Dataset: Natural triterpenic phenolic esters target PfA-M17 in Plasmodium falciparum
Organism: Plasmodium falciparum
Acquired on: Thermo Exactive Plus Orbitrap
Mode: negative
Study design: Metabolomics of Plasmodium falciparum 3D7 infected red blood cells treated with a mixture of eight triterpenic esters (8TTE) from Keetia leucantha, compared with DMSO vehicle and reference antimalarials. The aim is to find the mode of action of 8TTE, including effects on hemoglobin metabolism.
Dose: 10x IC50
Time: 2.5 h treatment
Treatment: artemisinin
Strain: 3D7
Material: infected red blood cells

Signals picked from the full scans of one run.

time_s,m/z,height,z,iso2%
87,239.070,4.6e5,1,8
88,114.056,3.8e6,-,-
88,281.030,1.0e6,-,-
88,387.143,4.6e5,1,-
89,244.083,7.9e5,1,-
89,458.180,7.2e5,-,-
89,222.014,5.1e5,-,-
89,242.073,4.7e5,-,-
91,114.056,2.8e6,-,-
91,89.024,1.3e6,-,-
94,145.061,4.0e6,-,-
94,154.062,8.5e5,1,-
95,116.071,1.1e6,-,-
96,222.014,1.3e6,-,-
96,324.082,1.6e6,1,-
99,296.134,3.3e6,1,1
99,299.136,2.9e6,1,1
99,279.072,5.0e5,-,-
100,255.132,2.0e6,1,-
100,117.075,1.4e6,1,-
100,140.011,3.9e6,-,-
100,376.151,4.8e5,1,4
102,280.077,6.2e5,1,-
102,128.071,2.0e6,-,-
103,211.000,1.4e6,1,2
103,271.021,1.0e6,1,-
103,96.969,5.4e5,-,-
103,393.069,4.3e5,1,-
106,87.045,4.5e6,-,-
106,210.074,1.2e6,1,-
108,87.045,4.5e6,-,-
108,497.185,8.2e5,1,4
109,96.969,5.8e5,-,-
111,116.928,7.8e5,-,-
112,168.066,1.6e6,-,-
114,87.045,4.6e6,-,-
114,96.969,6.8e5,-,-
116,168.066,2.7e6,-,-
116,156.990,2.1e6,-,-
116,223.019,3.2e6,1,-
117,168.066,2.8e6,1,1
117,156.990,2.0e6,1,9
118,87.045,4.7e6,-,-
118,96.969,6.9e5,-,-
119,148.043,2.2e6,1,-
122,174.956,6.2e5,-,-
122,149.046,1.4e6,1,5
123,246.020,4.8e5,1,5
123,319.075,8.8e5,1,9
123,312.049,8.5e5,1,4
124,116.928,1.1e6,-,-
125,149.046,1.4e6,-,-
126,87.045,4.7e6,-,-
129,116.928,1.1e6,-,-
131,96.969,6.8e5,-,-
132,156.990,1.5e6,-,-
134,116.928,1.3e6,-,-
134,305.022,1.1e6,1,-
134,409.098,1.0e6,1,3
134,142.020,7.8e5,-,-
134,96.969,6.8e5,-,-
139,335.088,1.4e6,1,5
144,269.080,4.3e5,-,-
145,87.045,4.6e6,-,-
145,217.002,1.3e6,-,-
145,174.956,5.2e5,-,-
146,96.969,6.8e5,-,-
147,87.045,4.6e6,-,-
147,130.087,4.3e5,-,-
147,116.928,1.3e6,-,-
149,87.045,4.7e6,-,-
151,294.092,8.0e5,1,-
151,213.093,5.9e5,-,-
152,116.928,1.3e6,-,-
153,226.074,1.1e6,-,-
153,228.063,6.4e5,1,-
153,310.150,5.5e5,1,-
154,116.928,1.3e6,-,-
154,226.074,9.9e5,1,4
155,261.181,1.9e6,-,-
155,237.090,1.5e6,-,-
155,436.239,5.9e5,1,-
155,299.137,5.1e5,1,7
156,130.089,8.0e5,1,-
157,228.063,6.3e5,-,-
158,96.969,6.7e5,-,-
161,223.019,1.3e6,1,1
161,217.002,1.2e6,-,-
161,156.990,1.0e6,-,-
161,155.001,5.6e5,-,-
161,242.079,5.3e5,-,-
163,116.928,1.2e6,-,-
163,174.956,7.1e5,-,-
163,87.045,4.2e6,-,-
163,333.048,1.0e6,1,2
164,150.041,6.0e5,1,-
165,213.093,5.0e5,-,-
165,180.066,3.2e6,-,-
166,436.239,4.2e5,1,-
167,261.181,2.7e6,1,1
